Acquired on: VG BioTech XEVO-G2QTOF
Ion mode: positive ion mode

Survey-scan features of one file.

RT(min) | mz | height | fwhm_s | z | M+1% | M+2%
0.94 | 223.059 | 3.3e2 | 1 | - | - | -
0.94 | 286.092 | 4.3e2 | 2 | - | - | -
0.94 | 112.999 | 4.0e2 | 3 | - | - | -
0.94 | 652.231 | 3.5e2 | 1 | - | - | -
0.94 | 174.039 | 8.1e2 | 3 | - | - | -
0.94 | 414.045 | 7.1e2 | 2 | - | - | -
0.94 | 544.136 | 5.7e2 | 2 | - | - | -
0.94 | 271.079 | 4.8e2 | 3 | - | - | -
0.94 | 603.155 | 4.0e2 | 2 | - | - | -
0.94 | 146.052 | 3.7e2 | 3 | - | - | -
0.94 | 207.008 | 3.4e2 | 2 | - | - | -
0.94 | 685.240 | 3.1e2 | 0 | 1 | 56 | -
0.94 | 253.070 | 3.1e2 | 2 | - | - | -
0.94 | 131.033 | 8.4e2 | 1 | - | - | -
0.94 | 476.167 | 3.6e2 | 2 | - | - | -
0.95 | 143.033 | 7.3e2 | 4 | - | - | -
0.95 | 838.122 | 6.9e2 | 2 | - | - | -
0.95 | 173.024 | 6.3e2 | 2 | - | - | -
0.95 | 271.083 | 5.8e2 | 2 | - | - | -
0.95 | 335.069 | 5.5e2 | 1 | - | - | -
0.95 | 128.106 | 4.7e2 | 2 | - | - | -
0.95 | 205.118 | 4.4e2 | 1 | - | - | -
0.95 | 363.066 | 4.4e2 | 1 | - | - | -
0.95 | 505.188 | 3.7e2 | 0 | - | - | -
0.95 | 81.034 | 3.4e2 | 0 | - | - | -
0.95 | 705.176 | 3.4e2 | 1 | - | - | -
0.95 | 657.067 | 3.3e2 | 1 | - | - | -
0.95 | 476.161 | 5.5e2 | 2 | - | - | -
0.95 | 465.208 | 4.5e2 | 2 | - | - | -
0.95 | 361.135 | 4.1e2 | 2 | - | - | -
0.95 | 294.003 | 7.1e2 | 2 | - | - | -
0.95 | 243.025 | 6.7e2 | 1 | - | - | -
0.95 | 558.083 | 6.7e2 | 1 | - | - | -
0.95 | 95.049 | 4.8e2 | 3 | - | - | -
0.95 | 205.122 | 4.3e2 | 1 | - | - | -
0.95 | 545.138 | 3.8e2 | 1 | - | - | -
0.95 | 739.163 | 3.6e2 | 1 | - | - | -
0.95 | 577.096 | 3.1e2 | 2 | - | - | -
0.95 | 591.981 | 5.6e2 | 1 | - | - | -
0.95 | 133.142 | 5.5e2 | 2 | - | - | -
0.95 | 230.990 | 5.4e2 | 2 | - | - | -
0.95 | 723.195 | 4.5e2 | 2 | - | - | -
0.95 | 370.086 | 4.5e2 | 2 | - | - | -
0.95 | 306.010 | 4.4e2 | 1 | - | - | -
0.95 | 161.043 | 3.3e2 | 3 | - | - | -
0.95 | 289.091 | 8.2e2 | 2 | - | - | -
0.95 | 576.100 | 8.2e2 | 2 | 1 | 41 | -
0.95 | 363.072 | 6.2e2 | 1 | - | - | -
0.95 | 101.023 | 4.7e2 | 2 | - | - | -
0.95 | 384.085 | 4.5e2 | 3 | - | - | -
0.95 | 705.188 | 3.9e2 | 1 | - | - | -
0.95 | 186.076 | 3.7e2 | 2 | - | - | -
0.95 | 558.091 | 7.0e2 | 2 | - | - | -
0.96 | 738.159 | 8.2e2 | 1 | - | - | -
0.96 | 307.081 | 6.9e2 | 3 | - | - | -
0.96 | 545.130 | 3.9e2 | 0 | - | - | -
0.96 | 143.126 | 7.7e2 | 2 | - | - | -
0.96 | 175.024 | 7.3e2 | 3 | - | - | -
0.96 | 102.091 | 6.2e2 | 2 | - | - | -
0.96 | 186.999 | 3.8e2 | 1 | - | - | -
0.96 | 397.042 | 6.8e2 | 2 | - | - | -
0.96 | 460.196 | 5.9e2 | 1 | - | - | -
0.96 | 429.931 | 5.1e2 | 2 | - | - | -
0.96 | 128.070 | 4.2e2 | 2 | - | - | -
0.96 | 306.004 | 7.7e2 | 2 | - | - | -
0.96 | 198.149 | 5.6e2 | 2 | - | - | -
0.96 | 150.077 | 5.0e2 | 2 | - | - | -
0.96 | 592.989 | 4.1e2 | 3 | - | - | -
0.96 | 650.205 | 3.2e2 | 2 | - | - | -
0.97 | 72.082 | 3.6e2 | 1 | - | - | -
0.97 | 181.049 | 3.4e2 | 2 | - | - | -
0.97 | 307.087 | 6.5e2 | 1 | - | - | -
0.97 | 592.997 | 4.3e2 | 1 | - | - | -
0.97 | 241.155 | 4.0e2 | 1 | - | - | -
0.97 | 836.144 | 3.5e2 | 1 | - | - | -
0.97 | 838.135 | 3.9e2 | 2 | - | - | -
0.97 | 190.108 | 3.6e2 | 3 | - | - | -
0.97 | 157.024 | 4.0e2 | 1 | - | - | -
0.97 | 69.034 | 5.8e2 | 2 | - | - | -
0.98 | 517.003 | 5.0e2 | 1 | - | - | -
0.98 | 277.938 | 3.6e2 | 1 | - | - | -
0.98 | 322.963 | 3.4e2 | 1 | - | - | -
0.98 | 738.164 | 3.4e2 | 1 | - | - | -
0.98 | 290.081 | 3.0e2 | 1 | - | - | -
0.98 | 285.909 | 7.8e2 | 1 | - | - | -
0.98 | 837.141 | 5.3e2 | 1 | - | - | -
0.98 | 141.017 | 6.7e2 | 1 | - | - | -
0.98 | 311.089 | 4.1e2 | 1 | - | - | -
0.98 | 277.034 | 4.1e2 | 2 | - | - | -
0.98 | 207.007 | 3.0e2 | 1 | - | - | -
0.99 | 171.028 | 4.9e2 | 2 | - | - | -
0.99 | 113.023 | 3.1e2 | 4 | - | - | -
0.99 | 368.006 | 4.3e2 | 1 | - | - | -
0.99 | 346.053 | 7.6e2 | 1 | - | - | -
0.99 | 243.028 | 4.0e2 | 2 | - | - | -
0.99 | 157.020 | 6.7e2 | 1 | - | - | -
0.99 | 95.014 | 3.9e2 | 2 | - | - | -
0.99 | 233.979 | 3.2e2 | 1 | - | - | -
0.99 | 72.081 | 6.8e2 | 2 | - | - | -
0.99 | 482.113 | 3.6e2 | 1 | - | - | -
0.99 | 247.063 | 3.5e2 | 2 | - | - | -
0.99 | 172.981 | 3.4e2 | 0 | - | - | -
0.99 | 277.933 | 3.3e2 | 2 | - | - | -
0.99 | 383.072 | 7.9e2 | 1 | - | - | -
0.99 | 348.070 | 5.0e2 | 1 | - | - | -
0.99 | 463.059 | 3.7e2 | 1 | - | - | -
0.99 | 174.887 | 3.1e2 | 1 | - | - | -
1.00 | 174.075 | 6.2e2 | 1 | - | - | -
1.00 | 219.967 | 3.7e2 | 2 | - | - | -
1.00 | 171.030 | 4.4e2 | 2 | - | - | -
1.00 | 517.009 | 3.7e2 | 1 | - | - | -
1.00 | 141.018 | 4.9e2 | 1 | - | - | -
1.00 | 348.076 | 3.8e2 | 1 | - | - | -
1.00 | 495.027 | 3.8e2 | 1 | - | - | -
1.01 | 230.987 | 6.9e2 | 1 | - | - | -
1.01 | 383.089 | 6.5e2 | 1 | - | - | -
1.01 | 277.034 | 4.7e2 | 1 | - | - | -
1.01 | 482.104 | 3.4e2 | 1 | - | - | -
1.01 | 463.065 | 3.6e2 | 2 | - | - | -
1.01 | 517.000 | 3.4e2 | 2 | - | - | -
1.01 | 174.885 | 3.5e2 | 1 | - | - | -
1.02 | 172.061 | 3.0e2 | 5 | - | - | -
1.02 | 346.054 | 4.3e2 | 1 | - | - | -
1.03 | 131.037 | 3.6e2 | 1 | - | - | -
1.03 | 463.070 | 3.3e2 | 1 | - | - | -
1.03 | 102.055 | 3.2e2 | 0 | - | - | -
1.03 | 104.107 | 3.0e2 | 2 | - | - | -
1.03 | 272.999 | 3.1e2 | 1 | - | - | -
1.03 | 310.090 | 5.3e2 | 3 | - | - | -
1.03 | 124.040 | 4.9e2 | 1 | - | - | -
1.04 | 278.975 | 3.0e2 | 4 | - | - | -
1.04 | 241.931 | 3.1e2 | 1 | - | - | -
1.04 | 275.994 | 8.4e2 | 3 | - | - | -
1.04 | 405.013 | 7.4e2 | 3 | - | - | -
1.05 | 285.917 | 5.1e2 | 1 | - | - | -
1.05 | 405.003 | 3.5e2 | 2 | - | - | -
1.05 | 383.087 | 3.4e2 | 2 | - | - | -
1.08 | 160.059 | 7.1e2 | 3 | - | - | -
1.08 | 177.956 | 4.7e2 | 4 | - | - | -
1.08 | 101.023 | 4.4e2 | 4 | - | - | -
1.08 | 210.926 | 3.7e2 | 4 | - | - | -
1.09 | 172.977 | 3.7e2 | 2 | - | - | -
1.09 | 286.927 | 3.9e2 | 2 | - | - | -
1.09 | 263.018 | 4.5e2 | 3 | - | - | -
1.09 | 231.963 | 3.9e2 | 1 | - | - | -
1.09 | 115.041 | 3.4e2 | 2 | - | - | -
1.09 | 405.002 | 3.5e2 | 1 | - | - | -
1.09 | 128.951 | 7.8e2 | 5 | - | - | -
1.10 | 241.927 | 4.5e2 | 4 | - | - | -
1.10 | 172.096 | 4.0e2 | 4 | - | - | -
1.10 | 115.038 | 5.7e2 | 3 | - | - | -
1.10 | 291.013 | 4.0e2 | 3 | - | - | -
1.10 | 143.035 | 3.8e2 | 1 | - | - | -
1.11 | 130.048 | 4.0e2 | 4 | - | - | -
1.11 | 275.979 | 3.8e2 | 1 | - | - | -
1.11 | 291.018 | 3.1e2 | 1 | - | - | -
1.11 | 143.032 | 3.3e2 | 1 | - | - | -
1.12 | 231.967 | 4.2e2 | 2 | - | - | -
1.12 | 335.979 | 3.2e2 | 1 | - | - | -
1.12 | 157.022 | 3.1e2 | 1 | - | - | -
1.12 | 193.923 | 3.1e2 | 1 | - | - | -
1.12 | 286.911 | 8.0e2 | 1 | - | - | -
1.12 | 206.960 | 3.2e2 | 3 | - | - | -
1.12 | 189.954 | 3.2e2 | 2 | - | - | -
1.13 | 309.091 | 5.1e2 | 1 | - | - | -
1.13 | 310.086 | 4.0e2 | 1 | - | - | -
1.13 | 89.023 | 7.3e2 | 2 | - | - | -
1.13 | 405.010 | 4.5e2 | 1 | - | - | -
1.13 | 175.027 | 3.4e2 | 1 | - | - | -
1.13 | 229.971 | 4.4e2 | 1 | - | - | -
1.14 | 309.092 | 6.6e2 | 1 | - | - | -
1.14 | 229.975 | 5.1e2 | 2 | - | - | -
1.14 | 189.958 | 4.3e2 | 1 | - | - | -
1.14 | 233.947 | 3.2e2 | 1 | - | - | -
1.14 | 277.934 | 6.8e2 | 2 | - | - | -
1.14 | 175.022 | 6.3e2 | 1 | - | - | -
1.14 | 234.949 | 3.3e2 | 0 | - | - | -
1.15 | 202.949 | 6.1e2 | 2 | - | - | -
1.15 | 175.024 | 5.7e2 | 1 | - | - | -
1.15 | 127.039 | 4.4e2 | 1 | - | - | -
1.15 | 335.974 | 4.3e2 | 2 | - | - | -
1.15 | 115.038 | 3.7e2 | 1 | - | - | -
1.16 | 179.048 | 6.4e2 | 6 | - | - | -
1.16 | 177.038 | 3.0e2 | 1 | - | - | -
1.16 | 210.923 | 5.6e2 | 5 | - | - | -
1.16 | 128.951 | 6.8e2 | 5 | - | - | -
1.16 | 150.058 | 3.4e2 | 2 | - | - | -
1.16 | 89.022 | 4.6e2 | 1 | - | - | -
1.17 | 130.051 | 3.7e2 | 2 | - | - | -
1.17 | 193.921 | 3.3e2 | 2 | - | - | -
1.17 | 277.970 | 6.0e2 | 1 | - | - | -
1.17 | 230.993 | 4.2e2 | 2 | - | - | -
1.17 | 335.978 | 6.6e2 | 1 | - | - | -
1.18 | 263.959 | 4.6e2 | 1 | - | - | -
1.18 | 343.918 | 3.4e2 | 2 | - | - | -
1.18 | 189.038 | 4.8e2 | 2 | - | - | -
1.19 | 193.919 | 3.1e2 | 1 | - | - | -
1.19 | 335.942 | 3.8e2 | 0 | - | - | -
1.19 | 277.937 | 3.2e2 | 1 | - | - | -
1.20 | 335.982 | 5.7e2 | 2 | - | - | -
1.20 | 111.007 | 4.2e2 | 1 | - | - | -
1.20 | 230.994 | 3.5e2 | 1 | - | - | -
1.20 | 335.971 | 3.1e2 | 1 | - | - | -
1.20 | 344.923 | 4.7e2 | 1 | - | - | -
1.21 | 174.075 | 4.1e2 | 2 | - | - | -
1.21 | 393.980 | 7.1e2 | 1 | - | - | -
1.21 | 405.009 | 4.0e2 | 1 | - | - | -
1.21 | 130.966 | 8.4e2 | 2 | - | - | -
1.21 | 286.914 | 3.5e2 | 1 | - | - | -
1.21 | 277.972 | 3.1e2 | 1 | - | - | -
1.22 | 193.923 | 4.0e2 | 2 | - | - | -
1.22 | 113.964 | 6.1e2 | 3 | - | - | -
1.22 | 189.041 | 4.0e2 | 1 | - | - | -
1.23 | 124.039 | 5.8e2 | 3 | - | - | -
1.23 | 256.077 | 3.1e2 | 1 | - | - | -
1.23 | 128.950 | 6.9e2 | 3 | - | - | -
1.23 | 202.952 | 6.9e2 | 5 | - | - | -
1.23 | 335.943 | 4.7e2 | 1 | - | - | -
1.23 | 437.971 | 6.2e2 | 1 | - | - | -
1.23 | 193.923 | 4.5e2 | 1 | - | - | -
1.23 | 379.964 | 3.7e2 | 0 | - | - | -
1.23 | 179.052 | 3.3e2 | 1 | - | - | -
1.24 | 309.096 | 4.5e2 | 1 | - | - | -
1.24 | 210.929 | 4.2e2 | 1 | - | - | -
1.24 | 230.993 | 5.3e2 | 1 | - | - | -
1.24 | 205.950 | 4.4e2 | 2 | - | - | -
1.24 | 256.082 | 5.6e2 | 3 | - | - | -
1.25 | 344.927 | 3.7e2 | 2 | - | - | -
1.25 | 299.934 | 3.9e2 | 3 | - | - | -
1.25 | 335.940 | 6.5e2 | 1 | - | - | -
1.25 | 210.925 | 3.9e2 | 1 | - | - | -
1.25 | 230.989 | 6.7e2 | 7 | - | - | -
1.25 | 187.002 | 3.2e2 | 1 | - | - | -
1.25 | 179.050 | 4.2e2 | 1 | - | - | -
1.25 | 438.975 | 3.8e2 | 1 | - | - | -
1.26 | 343.922 | 6.9e2 | 1 | - | - | -
1.26 | 179.045 | 4.3e2 | 1 | - | - | -
1.27 | 140.005 | 3.5e2 | 1 | - | - | -
1.27 | 202.952 | 6.3e2 | 2 | - | - | -
1.27 | 335.937 | 5.3e2 | 1 | - | - | -
1.27 | 101.023 | 3.6e2 | 2 | - | - | -
1.28 | 394.982 | 3.2e2 | 1 | - | - | -
1.28 | 343.913 | 8.2e2 | 3 | - | - | -
1.28 | 135.946 | 3.3e2 | 1 | - | - | -
1.28 | 189.038 | 5.1e2 | 4 | 1 | 17 | -
1.29 | 344.922 | 5.1e2 | 2 | - | - | -
1.29 | 335.974 | 6.5e2 | 1 | - | - | -
1.29 | 438.972 | 3.7e2 | 1 | - | - | -
1.30 | 160.060 | 7.7e2 | 2 | - | - | -
1.30 | 113.963 | 4.4e2 | 2 | - | - | -
1.30 | 130.019 | 4.2e2 | 1 | - | - | -
1.31 | 348.067 | 3.1e2 | 1 | - | - | -
1.31 | 335.979 | 6.3e2 | 1 | - | - | -
1.31 | 242.982 | 4.0e2 | 1 | - | - | -
1.31 | 162.023 | 3.2e2 | 2 | - | - | -
1.31 | 202.949 | 5.4e2 | 1 | - | - | -
1.31 | 160.058 | 4.3e2 | 1 | - | - | -
1.31 | 394.987 | 3.6e2 | 3 | - | - | -
1.32 | 162.019 | 4.1e2 | 2 | - | - | -
1.32 | 130.022 | 5.2e2 | 2 | - | - | -
1.32 | 133.031 | 7.8e2 | 4 | - | - | -
1.32 | 202.951 | 6.4e2 | 1 | - | - | -
1.32 | 299.935 | 4.0e2 | 2 | - | - | -
1.33 | 438.987 | 4.2e2 | 2 | - | - | -
1.33 | 438.978 | 7.3e2 | 3 | - | - | -
1.33 | 187.941 | 3.6e2 | 1 | - | - | -
1.34 | 172.976 | 3.1e2 | 1 | - | - | -
1.34 | 242.982 | 4.7e2 | 1 | - | - | -
1.34 | 186.956 | 3.3e2 | 1 | - | - | -
1.35 | 140.005 | 3.3e2 | 1 | - | - | -
1.35 | 202.949 | 5.0e2 | 1 | - | - | -
1.36 | 128.947 | 4.0e2 | 1 | - | - | -
1.36 | 391.973 | 3.4e2 | 1 | - | - | -
1.37 | 172.976 | 5.1e2 | 4 | - | - | -
1.37 | 287.979 | 4.0e2 | 0 | - | - | -
1.38 | 310.102 | 5.1e2 | 1 | - | - | -
1.38 | 230.993 | 4.4e2 | 1 | - | - | -
1.38 | 335.977 | 5.1e2 | 2 | - | - | -
1.38 | 299.934 | 3.7e2 | 2 | - | - | -
1.38 | 305.971 | 3.0e2 | 1 | - | - | -
1.39 | 175.021 | 6.2e2 | 1 | - | - | -
1.39 | 202.953 | 5.2e2 | 3 | - | - | -
1.39 | 187.941 | 3.8e2 | 1 | - | - | -
1.40 | 287.982 | 3.2e2 | 1 | - | - | -
1.40 | 394.984 | 5.6e2 | 4 | - | - | -
1.40 | 130.019 | 3.3e2 | 2 | - | - | -
1.41 | 181.045 | 3.1e2 | 1 | - | - | -
1.41 | 482.108 | 3.8e2 | 3 | 1 | 20 | -
1.41 | 187.938 | 3.3e2 | 1 | - | - | -
1.42 | 335.972 | 3.8e2 | 1 | - | - | -
1.43 | 344.921 | 4.4e2 | 4 | - | - | -
1.43 | 343.919 | 6.0e2 | 1 | - | - | -
1.43 | 143.953 | 3.2e2 | 3 | - | - | -
1.44 | 242.982 | 5.4e2 | 2 | - | - | -
1.46 | 202.956 | 5.4e2 | 2 | - | - | -
1.46 | 335.983 | 3.8e2 | 1 | - | - | -
1.46 | 310.094 | 7.3e2 | 1 | - | - | -
1.47 | 98.984 | 4.9e2 | 1 | - | - | -
1.47 | 335.975 | 3.3e2 | 1 | - | - | -
1.47 | 343.914 | 6.3e2 | 2 | - | - | -
1.47 | 391.985 | 4.5e2 | 1 | - | - | -
1.47 | 172.096 | 7.9e2 | 7 | - | - | -
1.47 | 202.952 | 4.8e2 | 1 | - | - | -
1.47 | 435.971 | 3.6e2 | 1 | - | - | -
1.47 | 439.993 | 3.1e2 | 2 | - | - | -
1.47 | 193.036 | 4.7e2 | 1 | - | - | -
1.48 | 287.978 | 4.3e2 | 4 | - | - | -
1.48 | 347.976 | 3.6e2 | 4 | - | - | -
1.48 | 245.948 | 3.1e2 | 2 | - | - | -
1.48 | 299.930 | 3.5e2 | 0 | - | - | -
1.49 | 409.021 | 5.1e2 | 1 | - | - | -
1.49 | 395.987 | 3.6e2 | 1 | - | - | -
1.49 | 391.994 | 4.5e2 | 1 | - | - | -
1.49 | 242.980 | 5.2e2 | 2 | - | - | -
1.49 | 112.010 | 3.3e2 | 1 | - | - | -
1.50 | 682.917 | 3.8e2 | 2 | - | - | -
1.50 | 215.014 | 4.6e2 | 1 | - | - | -
1.50 | 409.027 | 3.3e2 | 2 | - | - | -
1.51 | 391.992 | 5.2e2 | 1 | - | - | -
1.51 | 143.950 | 3.9e2 | 3 | - | - | -
1.51 | 215.016 | 5.5e2 | 6 | - | - | -
1.51 | 202.953 | 4.3e2 | 1 | - | - | -
1.51 | 193.034 | 4.6e2 | 3 | - | - | -
1.51 | 309.092 | 4.5e2 | 2 | - | - | -
1.51 | 264.964 | 3.2e2 | 1 | - | - | -
1.51 | 439.984 | 5.4e2 | 3 | - | - | -
1.51 | 68.997 | 3.6e2 | 1 | - | - | -
1.52 | 435.975 | 5.4e2 | 2 | - | - | -
1.52 | 215.021 | 5.1e2 | 1 | - | - | -
1.52 | 242.985 | 4.6e2 | 1 | - | - | -
1.52 | 158.016 | 3.6e2 | 4 | - | - | -
1.52 | 98.985 | 3.5e2 | 1 | - | - | -
1.53 | 299.932 | 3.8e2 | 0 | - | - | -
1.53 | 347.974 | 3.1e2 | 3 | - | - | -
1.53 | 287.981 | 4.3e2 | 2 | - | - | -
1.53 | 202.958 | 3.3e2 | 1 | - | - | -
1.53 | 187.939 | 4.3e2 | 2 | - | - | -
1.53 | 246.954 | 3.5e2 | 1 | - | - | -
1.53 | 391.987 | 5.8e2 | 1 | - | - | -
1.53 | 179.048 | 3.7e2 | 2 | - | - | -
1.54 | 148.061 | 5.0e2 | 8 | - | - | -
1.54 | 409.022 | 4.0e2 | 1 | 1 | 24 | -
1.54 | 143.950 | 4.0e2 | 1 | - | - | -
1.54 | 182.079 | 3.4e2 | 2 | - | - | -
1.54 | 143.953 | 3.0e2 | 1 | - | - | -
1.55 | 343.917 | 3.2e2 | 1 | - | - | -
1.55 | 439.977 | 3.8e2 | 3 | - | - | -
1.55 | 172.095 | 3.2e2 | 1 | - | - | -
1.55 | 182.082 | 5.7e2 | 5 | - | - | -
1.55 | 245.945 | 3.5e2 | 2 | - | - | -
1.56 | 202.953 | 6.4e2 | 4 | - | - | -
1.56 | 391.985 | 3.9e2 | 3 | - | - | -
1.56 | 230.982 | 3.3e2 | 1 | - | - | -
1.56 | 187.943 | 3.6e2 | 3 | - | - | -
1.57 | 143.951 | 3.8e2 | 3 | - | - | -
1.59 | 98.984 | 3.3e2 | 3 | - | - | -
1.60 | 287.977 | 4.0e2 | 4 | - | - | -
1.60 | 394.979 | 3.7e2 | 1 | - | - | -
1.60 | 230.990 | 7.5e2 | 3 | - | - | -
1.60 | 121.065 | 3.1e2 | 5 | - | - | -
1.61 | 343.922 | 3.0e2 | 3 | - | - | -
1.61 | 190.072 | 5.7e2 | 7 | - | - | -
1.62 | 438.978 | 6.0e2 | 2 | 1 | 30 | -
1.63 | 128.951 | 6.6e2 | 2 | - | - | -
1.64 | 190.068 | 3.9e2 | 1 | - | - | -
1.64 | 287.982 | 3.5e2 | 4 | - | - | -
1.64 | 299.933 | 3.3e2 | 1 | - | - | -
1.64 | 343.914 | 3.4e2 | 2 | - | - | -
1.64 | 128.952 | 5.9e2 | 1 | - | - | -
1.65 | 98.984 | 4.4e2 | 2 | - | - | -
1.66 | 172.060 | 4.0e2 | 3 | - | - | -
1.66 | 187.941 | 3.2e2 | 1 | - | - | -
1.66 | 182.083 | 3.3e2 | 1 | - | - | -
1.67 | 148.059 | 4.4e2 | 2 | - | - | -
1.67 | 230.986 | 3.6e2 | 1 | - | - | -
1.68 | 437.972 | 6.5e2 | 2 | - | - | -
1.68 | 263.960 | 7.9e2 | 1 | - | - | -
1.69 | 148.060 | 4.2e2 | 6 | - | - | -
1.70 | 135.945 | 3.8e2 | 2 | - | - | -
1.70 | 186.960 | 3.1e2 | 1 | - | - | -
1.70 | 143.957 | 3.9e2 | 2 | - | - | -
1.70 | 186.956 | 3.5e2 | 4 | - | - | -
1.70 | 172.059 | 4.7e2 | 2 | - | - | -
1.71 | 437.976 | 3.3e2 | 1 | - | - | -
1.71 | 335.945 | 6.0e2 | 2 | - | - | -
1.72 | 190.071 | 5.8e2 | 4 | - | - | -
1.72 | 230.990 | 3.1e2 | 2 | - | - | -
1.72 | 202.951 | 6.8e2 | 8 | - | - | -
1.73 | 335.939 | 4.6e2 | 3 | - | - | -
1.73 | 128.954 | 3.9e2 | 1 | - | - | -
1.73 | 175.022 | 3.3e2 | 1 | - | - | -
1.74 | 148.063 | 3.8e2 | 1 | - | - | -
1.74 | 172.062 | 5.9e2 | 2 | - | - | -
1.74 | 136.077 | 3.3e2 | 2 | - | - | -
1.75 | 172.059 | 6.1e2 | 2 | - | - | -
1.75 | 190.072 | 6.6e2 | 2 | - | - | -
1.75 | 148.061 | 3.1e2 | 1 | - | - | -
1.75 | 190.069 | 8.1e2 | 2 | - | - | -
1.75 | 147.024 | 3.1e2 | 2 | - | - | -
1.75 | 98.986 | 3.2e2 | 2 | - | - | -
